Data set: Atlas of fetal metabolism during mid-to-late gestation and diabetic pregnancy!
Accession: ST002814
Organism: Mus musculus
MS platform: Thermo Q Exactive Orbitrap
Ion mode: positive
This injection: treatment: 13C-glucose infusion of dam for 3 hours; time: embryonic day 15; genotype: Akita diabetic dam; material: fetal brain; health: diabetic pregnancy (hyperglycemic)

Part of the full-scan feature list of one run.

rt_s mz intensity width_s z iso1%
1250 206.943 1.0e4 108 - -
1250 217.949 1.0e4 87 - -
1250 468.242 1.0e4 87 - -
1250 188.024 1.0e4 125 - -
1250 222.946 1.0e4 156 - -
1250 437.897 1.0e4 149 - -
1250 161.999 9.9e3 42 - -
1250 282.924 9.9e3 59 - -
1250 218.984 9.8e3 128 - -
1250 174.013 9.6e3 146 - -
1250 245.019 9.5e3 156 - -
1250 220.177 9.5e3 152 - -
1250 159.007 9.4e3 205 - -
1250 114.055 9.4e3 235 - -
1250 223.050 9.1e3 184 - -
1250 306.927 8.8e3 143 - -
1250 440.874 8.8e3 39 - -
1250 128.070 8.6e3 225 - -
1250 180.002 8.6e3 157 - -
1250 421.320 8.5e3 98 - -
1250 153.091 8.4e3 143 - -
1250 445.163 8.4e3 35 - -
1250 223.985 8.4e3 149 - -
1250 462.145 8.3e3 142 - -
1250 145.097 8.2e3 212 - -
1250 203.993 8.2e3 146 - -
1250 169.086 8.1e3 84 - -
1250 146.117 8.1e3 112 - -
1250 101.071 8.0e3 205 - -
1250 201.123 7.8e3 187 - -
1250 262.937 7.8e3 160 - -
1250 179.010 7.7e3 114 - -
1250 298.959 7.6e3 21 - -
1250 82.014 7.5e3 163 - -
1250 308.090 7.3e3 153 - -
1250 118.052 7.3e3 187 - -
1250 292.907 7.2e3 115 - -
1250 200.164 7.2e3 167 - -
1250 259.962 7.2e3 146 - -
1250 131.106 7.1e3 222 - -
1250 134.081 7.1e3 191 - -
1250 217.006 7.1e3 146 - -
1250 277.198 7.1e3 28 - -
1250 201.972 7.0e3 35 - -
1250 180.086 7.0e3 170 - -
1250 167.106 6.9e3 174 - -
1250 298.921 6.9e3 67 - -
1250 186.045 6.9e3 195 - -
1250 419.914 6.8e3 142 - -
1250 538.838 6.8e3 146 - -
1250 188.091 6.7e3 67 - -
1250 316.990 6.7e3 142 - -
1250 257.967 6.6e3 153 - -
1250 125.019 6.6e3 174 - -
1250 189.123 6.5e3 94 - -
1250 215.076 6.5e3 146 - -
1250 135.080 6.5e3 60 - -
1250 189.148 6.4e3 28 - -
1250 198.961 6.4e3 156 - -
1250 183.098 6.4e3 164 - -
1250 223.954 6.3e3 146 - -
1250 190.144 6.3e3 208 - -
1250 334.960 6.3e3 28 - -
1250 223.979 6.3e3 153 - -
1250 150.076 6.2e3 201 - -
1250 206.102 6.2e3 208 - -
1250 177.054 6.1e3 174 - -
1250 415.915 6.1e3 111 - -
1250 216.123 5.8e3 170 - -
1250 80.025 5.8e3 46 - -
1250 360.901 5.8e3 146 - -
1250 251.993 5.6e3 128 - -
1253 275.956 5.1e3 139 - -
1257 219.971 5.8e3 149 - -
1260 359.921 8.8e3 156 - -
1264 288.195 4.1e3 104 - -
1267 272.032 4.2e3 45 - -
1271 347.980 6.0e3 149 - -
1271 96.024 4.6e3 114 - -
1274 212.134 1.7e4 28 - -
1274 180.964 4.6e3 143 - -
1274 379.898 4.1e3 80 - -
1278 213.132 4.1e3 45 - -
1281 397.906 4.0e3 18 - -
1288 423.181 4.1e3 73 - -
1288 244.933 4.1e3 24 - -
1292 212.130 4.2e4 24 - -
1292 171.089 6.0e3 56 - -
1295 279.092 4.0e3 24 - -
1298 212.013 6.9e4 108 - -
1298 450.009 7.2e3 159 - -
1298 191.027 5.5e3 142 - -
1298 471.882 4.0e3 59 - -
1302 375.924 5.8e3 97 - -
1302 458.884 5.2e3 142 - -
1302 331.943 4.2e3 31 - -
1305 165.070 7.0e3 190 - -
1305 134.045 4.4e3 83 - -
1305 213.183 4.4e3 91 - -
1305 375.901 4.2e3 48 - -
1305 189.148 3.9e3 45 - -
1309 143.048 8.5e3 174 - -
1309 260.942 4.2e3 108 - -
1312 212.139 1.5e4 45 - -
1312 174.076 3.9e3 31 - -
1319 84.045 4.9e3 205 - -
1319 445.163 4.4e3 45 - -
1319 281.970 4.3e3 139 - -
1319 186.036 4.2e3 45 - -
1319 169.047 4.0e3 45 - -
1323 139.029 1.7e4 201 - -
1323 196.966 1.3e4 160 - -
1323 215.973 1.2e4 156 - -
1323 212.117 1.2e4 65 - -
1323 294.024 9.0e3 163 - -
1323 215.102 8.1e3 197 - -
1323 203.006 7.2e3 153 - -
1323 224.075 5.5e3 97 - -
1323 334.960 4.0e3 51 - -
1326 212.175 7.0e4 27 - -
1326 140.021 6.9e3 167 - -
1326 175.107 3.9e3 59 - -
1333 212.135 1.4e4 59 - -
1333 341.937 4.1e3 86 - -
1337 300.201 4.4e3 34 - -
1337 112.076 4.0e3 62 - -
1337 177.086 3.9e3 45 - -
1340 274.959 8.8e3 163 - -
1340 437.923 8.2e3 149 - -
1340 116.002 6.4e3 177 - -
1340 118.006 5.9e3 156 - -
1340 182.028 5.8e3 128 - -
1340 271.089 4.9e3 76 - -
1340 304.954 4.0e3 31 - -
1340 258.928 4.0e3 125 - -
1343 212.179 6.0e4 14 - -
1343 135.066 4.8e4 224 - -
1343 212.063 4.7e4 27 - -
1343 100.025 5.6e3 164 - -
1343 204.159 4.1e3 45 - -
1346 212.124 1.8e4 14 - -
1346 118.073 4.8e3 34 - -
1346 335.906 4.6e3 139 - -
1346 124.044 4.2e3 59 - -
1350 212.051 2.0e4 57 - -
1350 195.977 1.8e4 155 - -
1350 143.030 8.1e3 212 - -
1350 153.091 4.3e3 34 - -
1353 260.911 6.0e3 139 - -
1353 113.060 4.4e3 86 - -
1357 212.177 9.0e4 33 - -
1357 197.009 1.3e4 142 - -
1357 239.963 1.2e4 139 - -
1357 304.936 7.7e3 149 - -
1357 199.014 4.9e3 139 - -
1360 202.921 4.4e4 162 - -
1360 274.056 2.3e4 152 - -
1360 290.034 1.7e4 141 - -
1360 261.945 8.9e3 146 - -
1360 220.919 7.2e3 146 - -
1360 187.096 4.7e3 208 - -
1360 292.907 4.6e3 27 - -
1364 212.011 7.9e4 13 - -
1364 212.103 5.5e4 78 - -
1364 291.068 2.0e4 141 - -
1364 212.111 1.4e4 103 - -
1364 166.975 1.1e4 179 - -
1364 129.066 6.5e3 201 - -
1367 212.174 7.4e4 16 - -
1367 256.058 4.1e4 183 - -
1367 212.081 2.8e4 151 - -
1367 284.196 2.3e4 204 - -
1367 212.136 1.9e4 47 - -
1367 452.880 1.9e4 33 - -
1367 173.128 1.8e4 204 - -
1367 212.033 1.6e4 75 - -
1367 126.052 1.5e4 166 - -
1367 296.050 1.2e4 30 - -
1367 202.068 1.0e4 162 - -
1367 424.362 8.9e3 13 - -
1367 399.249 8.7e3 17 - -
1370 212.060 8.1e4 20 - -
1370 214.099 7.7e4 214 - -
1370 213.094 4.3e4 20 - -
1370 304.247 4.1e4 23 - -
1370 212.133 2.1e4 27 - -
1370 212.115 2.1e4 23 - -
1370 394.351 2.0e4 20 - -
1370 212.072 1.8e4 27 - -
1370 331.001 1.6e4 23 - -
1370 293.221 1.4e4 20 - -
1370 482.404 1.3e4 27 - -
1370 453.902 1.2e4 148 - -
1370 311.944 1.2e4 138 - -
1370 452.393 1.1e4 20 - -
1370 268.103 7.8e3 207 - -
1373 279.158 2.3e5 23 1 17
1373 290.268 1.7e5 20 1 16
1373 149.023 1.4e5 23 1 8
1373 447.913 1.3e5 17 - -
1373 432.237 1.0e5 20 1 34
1373 449.910 1.0e5 17 - -
1373 430.887 9.0e4 17 - -
1373 212.014 8.4e4 26 - -
1373 278.211 8.3e4 20 1 21
1373 212.084 7.5e4 186 - -
1373 212.128 7.2e4 50 - -
1373 415.210 6.6e4 20 1 28
1373 445.916 6.4e4 17 - -
1373 327.007 5.0e4 26 - -
1373 295.237 4.4e4 20 - -
1373 329.004 4.4e4 26 - -
1373 332.278 4.3e4 23 - -
1373 258.242 3.5e4 20 - -
1373 315.252 3.4e4 23 - -
1373 318.299 3.3e4 20 - -
1373 300.289 3.0e4 20 - -
1373 288.252 2.9e4 23 - -
1373 244.226 2.9e4 23 - -
1373 258.206 2.7e4 23 - -
1373 353.265 2.6e4 17 - -
1373 267.206 2.4e4 17 - -
1373 313.189 2.3e4 27 - -
1373 381.296 2.2e4 17 - -
1373 262.237 2.1e4 20 - -
1373 438.377 1.8e4 20 - -
1373 350.325 1.8e4 23 - -
1373 316.284 1.8e4 20 - -
1373 306.299 1.8e4 17 - -
1373 249.185 1.7e4 23 - -
1373 268.190 1.7e4 23 - -
1373 348.309 1.7e4 17 - -
1373 313.982 1.6e4 48 - -
1373 212.074 1.6e4 20 - -
1373 376.341 1.5e4 20 - -
1373 299.257 1.4e4 30 - -
1373 257.222 1.4e4 20 - -
1373 255.231 1.4e4 27 - -
1373 545.997 1.3e4 33 - -
1373 287.221 1.2e4 23 - -
1373 283.262 1.2e4 17 - -
1373 91.055 1.2e4 17 - -
1373 223.169 1.1e4 20 - -
1373 408.367 1.1e4 17 - -
1373 274.930 1.1e4 17 - -
1373 294.205 1.0e4 13 - -
1373 209.190 9.6e3 13 - -
1373 146.117 8.9e3 30 - -
1373 445.164 8.6e3 33 - -
1373 239.128 7.4e3 17 - -
1373 171.089 7.0e3 82 - -
1373 175.119 7.0e3 249 - -
1373 204.159 6.8e3 31 - -
1377 400.243 2.0e5 26 1 21
1377 238.179 1.1e5 20 1 15
1377 117.070 1.0e5 23 - -
1377 250.179 9.4e4 20 1 19
1377 383.216 8.5e4 26 1 21
1377 158.154 7.3e4 20 - -
1377 432.884 7.1e4 17 - -
1377 212.086 6.8e4 67 - -
1377 330.169 5.3e4 23 1 21
1377 205.086 5.0e4 23 - -
1377 428.890 4.8e4 17 - -
1377 200.201 4.8e4 17 - -
1377 272.258 4.6e4 20 - -
1377 405.198 4.4e4 26 1 20
1377 214.180 4.4e4 24 - -
1377 220.169 4.1e4 17 - -
1377 200.164 4.0e4 27 - -
1377 315.157 3.7e4 30 - -
1377 224.200 3.7e4 20 - -
1377 451.907 3.6e4 17 - -
1377 223.096 3.5e4 23 - -
1377 406.221 3.5e4 26 1 27
1377 186.185 3.5e4 20 - -
1377 434.881 3.3e4 17 - -
1377 231.116 3.2e4 26 - -
1377 211.169 2.8e4 20 - -
1377 256.226 2.8e4 20 - -
1377 370.232 2.6e4 26 - -
1377 423.248 2.5e4 26 - -
1377 330.216 2.5e4 23 - -
1377 196.080 2.4e4 92 - -
1377 680.478 2.2e4 21 - -
1377 370.981 2.2e4 27 - -
1377 297.159 2.1e4 23 - -
1377 222.148 2.1e4 20 - -
1377 219.098 2.1e4 20 - -
1377 261.159 2.0e4 23 - -
1377 198.185 2.0e4 20 - -
1377 310.200 1.9e4 23 - -
1377 216.195 1.9e4 23 - -
1377 353.206 1.9e4 26 - -
1377 177.127 1.9e4 23 - -
1377 212.078 1.8e4 33 - -
1377 162.112 1.7e4 26 - -
1377 328.201 1.7e4 20 - -
1377 226.179 1.6e4 27 - -
1377 318.938 1.6e4 30 - -
1377 240.170 1.6e4 27 - -
1377 166.086 1.6e4 37 - -
1377 246.195 1.6e4 17 - -
1377 242.211 1.6e4 20 - -
1377 193.158 1.5e4 20 - -
1377 227.200 1.5e4 23 - -
1377 161.096 1.5e4 23 - -
1377 240.195 1.5e4 17 - -
1377 336.325 1.5e4 17 - -
1377 201.185 1.4e4 17 - -
1377 335.156 1.4e4 26 - -
1377 285.216 1.4e4 13 - -
1377 286.200 1.4e4 26 - -
1377 122.081 1.4e4 54 - -
1377 286.273 1.3e4 17 - -
1377 336.179 1.3e4 23 - -
1377 230.211 1.3e4 13 - -
1377 91.054 1.2e4 27 - -
1377 234.185 1.1e4 20 - -
1377 232.190 1.1e4 17 - -
1377 331.200 1.1e4 20 - -
1377 236.163 1.1e4 13 - -
1377 208.169 1.1e4 13 - -
1377 270.278 1.0e4 17 - -
1377 315.148 1.0e4 24 - -
1377 163.075 1.0e4 24 - -
1377 179.106 9.9e3 37 - -
1377 119.086 9.7e3 27 - -
1377 241.216 8.9e3 17 - -
1377 251.127 8.1e3 13 - -
1377 104.043 7.8e3 172 - -
1377 175.148 7.6e3 17 - -
1377 135.080 7.2e3 96 - -
1380 237.195 2.2e5 24 1 14
1380 338.340 1.4e5 21 1 23
1380 249.195 1.4e5 21 1 16
1380 256.263 1.0e5 17 1 16
1380 236.073 5.9e4 27 - -
1380 210.185 5.3e4 21 - -
1380 172.169 4.0e4 21 - -
1380 180.101 2.7e4 24 - -
1380 225.195 2.6e4 24 - -
1380 227.211 2.5e4 27 - -
1380 181.133 2.5e4 17 - -
1380 400.886 2.2e4 37 - -
1380 214.216 2.1e4 17 - -
1380 242.247 2.1e4 13 - -
1380 355.367 2.1e4 17 - -
1380 396.914 2.0e4 62 - -
1380 241.085 2.0e4 17 - -
1380 223.180 2.0e4 21 - -
1380 216.066 1.8e4 37 - -
1380 284.294 1.7e4 17 - -
1380 156.138 1.6e4 27 - -
1380 174.149 1.6e4 23 - -
1380 165.102 1.6e4 24 - -
1380 144.138 1.5e4 24 - -
1380 222.184 1.4e4 17 - -
1380 269.185 1.4e4 13 - -
1380 243.137 1.4e4 26 - -
1380 251.175 1.4e4 13 - -
1380 154.122 1.3e4 27 - -
1380 182.117 1.3e4 27 - -
1380 247.180 1.3e4 21 - -
1380 194.153 1.2e4 59 - -
1380 170.154 1.2e4 27 - -
1380 201.159 1.1e4 30 - -
1380 388.210 1.1e4 20 - -
1380 95.061 1.1e4 66 - -
1380 171.171 8.9e3 101 - -
1380 366.209 8.7e3 20 - -
1380 178.122 8.6e3 17 - -
1383 169.133 6.2e4 27 - -
1383 112.087 5.1e4 73 - -
1383 190.957 4.9e4 24 - -
1383 188.957 4.8e4 24 - -
1383 151.086 3.4e4 27 - -
1383 236.200 2.5e4 17 - -
1383 250.987 1.8e4 17 - -
1383 219.047 1.7e4 17 - -
1383 433.355 1.7e4 17 - -
1383 230.117 1.5e4 27 - -
1383 162.091 1.4e4 24 - -
1383 226.122 1.3e4 17 - -
1383 168.138 1.0e4 81 - -
1383 179.117 8.9e3 35 - -
1387 220.133 1.1e5 17 1 13
1387 202.122 9.7e4 17 1 12
1387 181.169 1.9e4 14 - -
1387 132.077 1.9e4 103 - -
1387 195.185 1.7e4 14 - -
1387 166.122 9.3e3 21 - -
1387 164.970 8.1e3 137 - -
1387 208.934 7.7e3 75 - -
1390 246.242 2.1e5 18 1 14
1390 158.096 2.2e4 24 - -
1390 147.076 1.9e4 124 - -
1390 226.159 1.5e4 18 - -
1390 308.090 1.2e4 57 - -
1390 195.113 9.4e3 24 - -
